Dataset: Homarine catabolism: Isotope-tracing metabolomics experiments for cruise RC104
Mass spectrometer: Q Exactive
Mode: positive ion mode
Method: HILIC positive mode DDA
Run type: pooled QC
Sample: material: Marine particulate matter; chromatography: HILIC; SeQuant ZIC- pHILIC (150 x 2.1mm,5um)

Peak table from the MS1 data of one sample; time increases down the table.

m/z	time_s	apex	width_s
307.9041	679	1.1e4	5
145.0011	679	9.0e3	30
105.1044	679	9.0e3	11
75.0942	679	8.1e3	10
157.9386	679	7.5e3	10
269.1054	680	3.3e4	17
73.0655	680	2.7e4	25
200.9943	680	2.4e4	7
259.9868	680	1.9e4	10
246.1104	680	1.7e4	18
216.9398	680	1.5e4	14
80.9485	680	1.4e4	13
242.1153	680	8.9e3	11
76.0764	680	8.1e3	21
223.0503	680	7.3e3	13
114.1155	680	6.5e3	15
198.9971	681	5.1e4	7
216.9718	681	2.8e4	6
240.0222	681	2.6e4	62
155.0872	681	2.5e4	6
290.2689	681	7.2e3	54
153.0902	683	6.1e4	11
117.1138	683	5.1e4	14
98.0969	683	3.2e4	388
218.1388	683	3.0e4	17
151.0353	683	1.4e4	92
139.9724	683	1.1e4	7
144.1020	683	1.0e4	22
99.0558	683	8.5e3	10
95.0860	683	7.4e3	31
166.0710	684	3.3e4	190
183.1606	684	2.5e4	76
280.0920	684	2.1e4	14
143.0190	684	1.5e4	13
146.0812	684	1.3e4	47
140.0819	684	1.0e4	56
184.0031	684	8.5e3	55
115.0604	684	8.5e3	8
166.9802	684	7.5e3	57
156.9907	686	5.3e4	167
